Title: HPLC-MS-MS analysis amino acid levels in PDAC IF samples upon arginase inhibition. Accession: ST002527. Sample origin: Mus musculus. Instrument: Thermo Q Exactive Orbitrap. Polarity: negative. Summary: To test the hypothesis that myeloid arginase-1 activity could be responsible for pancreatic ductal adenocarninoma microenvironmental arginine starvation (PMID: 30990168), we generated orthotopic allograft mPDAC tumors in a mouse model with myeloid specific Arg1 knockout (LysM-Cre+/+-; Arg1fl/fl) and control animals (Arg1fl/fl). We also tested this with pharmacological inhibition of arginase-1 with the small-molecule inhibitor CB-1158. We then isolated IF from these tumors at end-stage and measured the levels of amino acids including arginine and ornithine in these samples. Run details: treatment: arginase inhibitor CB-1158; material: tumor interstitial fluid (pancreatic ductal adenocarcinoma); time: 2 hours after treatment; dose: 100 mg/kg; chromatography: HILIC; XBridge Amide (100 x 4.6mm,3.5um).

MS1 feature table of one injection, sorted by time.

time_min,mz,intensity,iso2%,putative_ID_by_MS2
8.62,292.0722,1.6e6,34,
8.62,111.0087,1.5e6,-,
8.64,89.0247,8.7e7,-,
8.64,242.0799,4.0e6,2,
8.64,137.1045,2.5e6,-,
8.66,316.1169,1.9e7,2,
8.66,85.0299,3.7e6,-,
8.66,60.0171,3.1e6,-,
8.66,302.1011,1.0e6,-,
8.69,173.0092,2.9e7,1,
8.69,129.0194,1.6e7,1,
8.69,111.0088,1.8e6,-,
8.69,283.2643,1.5e6,-,
8.71,403.1491,3.6e6,2,
8.74,74.0249,2.4e7,-,
8.74,61.0180,1.9e6,-,
8.76,146.0459,1.3e8,1,C5H9NO4 [M-H]-
8.76,128.0354,2.7e7,-,
8.76,152.0597,1.5e7,-,
8.76,115.0037,9.3e6,-,
8.76,77.0287,3.4e6,-,
8.76,102.0560,2.6e6,-,
8.76,71.0139,1.3e6,-,
8.78,133.0143,1.8e8,1,
8.86,119.0350,3.6e6,-,
8.86,255.2330,1.4e6,-,
8.88,160.0616,2.1e6,-,
8.88,112.0517,1.7e6,-,
8.91,89.0247,7.9e7,-,
8.91,145.0620,4.9e7,1,
8.91,132.0304,3.9e7,1,C4H7NO4 [M-H]-
8.91,137.0407,1.0e7,-,
8.91,127.0514,6.9e6,-,
8.91,346.0562,1.0e6,-,
8.93,214.0487,2.0e7,1,
8.93,108.0424,9.0e6,-,
8.93,243.0388,1.3e6,-,
8.95,163.0735,1.6e7,-,
8.95,154.0623,1.3e7,-,histidine; C6H9N3O2 [M-H]-
8.95,104.0353,9.5e6,-,
8.98,131.0463,6.0e6,-,
8.98,174.0885,2.5e6,-,
8.98,178.1020,9.5e5,-,
9.00,179.1053,3.1e7,1,
9.00,136.0994,1.4e7,-,
9.00,119.0170,1.2e6,6,
9.00,131.0826,1.1e6,-,
9.02,88.0407,5.6e6,-,
9.02,60.0171,3.1e6,-,
9.05,277.0822,4.3e6,7,
9.05,202.0124,1.6e6,6,
9.05,375.0596,1.3e6,14,
9.05,206.0194,1.3e6,-,
9.07,89.0247,5.7e7,-,
9.07,60.0171,3.0e6,-,
9.07,171.0066,1.1e6,-,
9.10,65.0145,1.7e6,-,
9.10,156.9839,1.0e6,-,
9.12,60.0171,3.4e6,-,
9.14,142.9753,7.0e6,7,
9.14,187.0015,2.3e6,7,
9.14,132.9465,2.2e6,-,
9.17,156.9909,1.8e8,7,
9.17,352.9452,9.6e6,17,
9.17,254.9679,8.9e6,13,
9.17,450.9222,3.3e6,29,
9.17,341.1093,1.2e6,-,
9.17,401.1306,1.2e6,-,
9.22,336.9711,1.1e7,14,
9.22,434.9484,4.2e6,19,
9.22,116.9725,2.8e6,-,
9.24,238.9939,1.5e7,7,
9.24,418.9744,8.9e6,11,
9.26,141.0215,1.9e6,-,
9.26,141.0775,8.9e5,-,
9.29,320.9973,2.5e7,6,
9.29,60.0171,3.7e6,-,
9.29,306.9814,1.2e6,-,
9.29,388.9848,1.0e6,-,
9.31,141.0170,5.3e8,-,
9.31,403.0005,1.9e7,6,
9.31,485.0033,9.3e6,7,
9.31,171.0276,5.8e6,-,
9.33,116.9725,5.3e6,30,
9.36,60.0171,3.4e6,-,
9.36,280.9786,1.0e6,-,
9.38,141.0170,6.0e8,1,
9.38,223.0200,9.7e7,-,
9.38,127.0014,2.0e7,-,
9.38,291.0075,3.9e6,-,
9.38,209.0044,3.3e6,-,
9.38,373.0110,2.5e6,-,
9.38,455.0139,1.4e6,-,
9.38,253.0306,9.9e5,-,
9.40,116.9725,4.1e6,-,
9.48,239.0773,8.0e6,-,
9.48,179.0563,5.5e6,-,
9.48,307.0275,1.6e6,-,
9.52,140.9562,1.3e6,-,
9.57,141.0117,3.7e6,-,
9.59,305.0232,9.6e7,-,
9.59,387.0265,6.0e7,2,
9.59,469.0296,2.6e7,3,
9.59,116.9725,4.2e6,-,
9.59,141.0227,3.1e6,-,
9.59,225.0240,1.0e6,-,
9.62,60.0171,3.4e6,-,
9.62,141.0629,1.6e6,-,
9.66,60.0171,3.4e6,-,
9.76,140.9710,1.5e6,-,
9.76,140.9547,1.4e6,-,
9.76,124.0016,1.1e6,-,
9.81,60.0171,3.6e6,-,
9.81,141.0616,1.4e6,-,
9.83,89.0247,2.6e7,-,
9.83,141.0119,3.7e6,-,
9.83,119.0350,3.1e6,-,
9.83,88.0407,2.1e6,-,
9.92,60.0171,3.5e6,-,
9.92,141.0781,1.4e6,-,
9.94,127.0014,1.3e7,-,
9.94,141.0115,3.6e6,-,
9.97,60.0171,3.8e6,-,
9.97,116.9725,3.3e6,-,
9.97,141.0229,2.9e6,-,
9.97,141.0626,1.3e6,-,
10.04,141.0263,9.3e5,-,
10.08,119.0350,3.1e6,-,
10.08,417.3226,1.6e6,-,
10.08,140.9724,1.3e6,-,
10.08,141.0800,9.7e5,-,
10.08,345.0159,9.4e5,-,
10.13,140.9568,9.3e5,-,
10.15,141.0245,1.0e6,-,
10.18,89.0247,2.5e7,-,
10.18,60.0171,3.3e6,-,
10.18,263.0124,9.4e5,-,
10.18,140.9705,9.0e5,-,
10.22,60.0171,3.4e6,-,
10.22,88.0406,2.1e6,-,
10.25,89.0247,2.7e7,-,
10.25,61.0180,2.0e6,-,
10.25,140.0121,1.8e6,-,
10.27,119.0170,3.1e6,4,
10.27,179.0382,2.7e6,-,
10.27,221.0307,1.0e6,-,
10.34,61.9883,1.7e6,-,
10.37,89.0247,3.2e7,-,
10.40,88.0407,2.2e6,-,
10.44,140.0120,3.0e6,-,
10.47,65.0145,1.6e6,-,
10.49,60.0171,2.6e6,-,
10.49,114.0561,1.1e6,-,C5H8NO2-
10.52,119.0350,3.8e6,-,
10.54,89.0247,3.2e7,-,
10.54,112.0517,1.1e6,-,
10.54,101.0243,9.8e5,-,
10.57,155.0018,2.4e6,-,
10.57,88.0407,2.2e6,-,
10.57,61.0180,1.9e6,-,
10.64,96.9696,2.2e6,-,
10.72,114.0561,1.0e6,-,C5H8NO2-
10.82,96.9696,2.2e6,-,
10.82,101.0243,8.9e5,-,
10.84,133.0143,4.0e6,-,
10.84,128.0354,1.5e6,-,C5H6NO3-
10.87,60.0171,2.3e6,-,
10.87,61.0180,1.8e6,-,
10.97,61.9883,2.4e6,-,
11.00,89.0247,3.1e7,-,
11.00,101.0243,9.0e5,-,
11.02,96.9696,2.2e6,-,
11.05,98.9718,9.1e5,-,
11.07,242.0799,1.5e6,-,
11.07,114.0561,1.0e6,-,
11.07,142.0203,1.0e6,-,
11.20,61.0181,1.7e6,-,
11.22,88.0407,2.0e6,-,
11.22,128.0354,1.6e6,-,C5H6NO3-
11.22,90.0279,1.0e6,-,
11.22,101.0243,9.3e5,-,
11.35,96.9696,2.3e6,-,
11.38,61.9883,2.9e6,-,
11.38,90.0280,9.3e5,-,
11.43,114.0561,1.0e6,-,
11.43,101.0243,8.9e5,-,
11.45,88.0407,2.0e6,-,
11.45,61.0180,1.8e6,-,
11.48,155.0019,2.5e6,-,
11.63,61.0180,1.8e6,-,
11.66,60.0171,2.3e6,-,
11.68,89.0247,3.0e7,-,
11.70,88.0407,1.9e6,-,
11.70,128.0354,1.6e6,-,C5H6NO3-
11.70,101.0243,8.8e5,-,
11.73,133.0144,5.3e6,-,
11.78,61.9883,2.6e6,-,
11.80,89.0247,2.9e7,-,
11.88,89.0247,3.0e7,-,
11.88,131.0827,5.3e6,-,
11.88,137.0903,2.5e6,-,
11.90,138.0935,6.8e7,-,
11.92,89.0247,2.9e7,-,
11.95,60.0171,2.6e6,-,
11.98,128.0354,1.6e6,-,C5H6NO3-
12.00,89.0247,2.9e7,-,
12.00,96.9696,1.8e6,-,
12.05,155.0018,2.4e6,-,
12.10,60.0171,2.7e6,-,
12.10,61.0180,1.9e6,-,
12.12,145.0983,8.8e6,-,
12.12,153.1126,3.7e6,-,
12.12,183.1128,2.7e6,-,
12.12,88.0407,1.9e6,-,
12.12,114.0561,1.0e6,-,C5H8NO2-
12.12,173.1045,9.7e5,-,
12.24,96.9696,1.7e6,-,
12.27,61.9883,2.3e6,-,
12.32,89.0247,2.8e7,-,
12.32,61.0180,1.9e6,-,
12.39,60.0172,2.3e6,-,
12.39,61.9883,2.3e6,-,
12.47,61.0180,1.8e6,-,
12.49,89.0248,2.6e7,-,
12.54,60.0171,2.4e6,-,
12.59,88.0407,1.8e6,-,
12.59,128.0354,1.6e6,-,C5H6NO3-
12.62,89.0247,2.8e7,-,
12.62,61.9883,2.5e6,-,
12.62,96.9696,1.8e6,-,
12.62,65.0145,1.7e6,-,
12.74,88.0407,1.8e6,-,
12.77,96.9696,2.0e6,-,
12.89,88.0408,1.6e6,-,
12.94,61.9883,2.8e6,-,
12.94,65.0145,1.5e6,-,
13.04,89.0247,3.0e7,-,
13.04,165.0194,1.8e6,-,
13.14,88.0407,1.5e6,-,
13.22,89.0247,3.2e7,-,
13.27,61.9883,2.9e6,-,
13.32,60.0171,2.2e6,-,
13.37,128.0354,1.6e6,-,C5H6NO3-
13.37,90.0279,1.1e6,-,
13.42,60.0171,2.4e6,-,
13.47,96.9696,2.0e6,-,
13.52,65.0145,1.4e6,-,
13.55,155.0019,2.7e6,-,
13.55,96.9696,2.0e6,-,
13.55,61.0180,1.8e6,-,
13.68,155.0019,2.8e6,-,
13.68,60.0171,2.0e6,-,
13.68,96.9697,1.9e6,-,
13.68,128.0354,1.6e6,-,C5H6NO3-
13.68,88.0408,1.5e6,-,
13.75,61.9883,3.5e6,-,
13.85,60.0171,2.2e6,-,
13.95,61.0180,1.7e6,-,
13.98,133.0143,1.4e6,-,
14.00,89.0247,3.7e7,-,
14.05,96.9696,2.2e6,-,
14.08,128.0354,1.5e6,-,C5H6NO3-
14.11,89.0247,3.5e7,-,
14.11,101.0243,8.8e5,-,
14.13,60.0171,2.2e6,-,
14.13,96.9696,2.1e6,-,
14.13,88.0407,1.3e6,-,
14.23,88.0408,1.2e6,-,
14.26,61.9883,3.5e6,-,
14.26,60.0171,2.3e6,-,
14.26,96.9696,2.2e6,-,
14.26,61.0180,1.7e6,-,
14.41,61.9883,2.4e6,-,
14.44,89.0247,3.3e7,-,
14.44,133.0143,1.6e6,-,
14.51,101.0243,8.6e5,-,
14.54,61.0180,1.6e6,-,
14.56,89.0247,3.4e7,-,
14.61,89.0247,3.6e7,-,
14.64,61.9883,2.8e6,-,
14.66,96.9696,2.3e6,-,
14.66,101.0243,8.8e5,-,
14.71,119.0350,5.7e6,-,
14.79,61.0180,1.7e6,-,
14.81,89.0247,3.6e7,-,
14.84,60.0171,2.2e6,-,
14.84,101.0243,9.7e5,-,
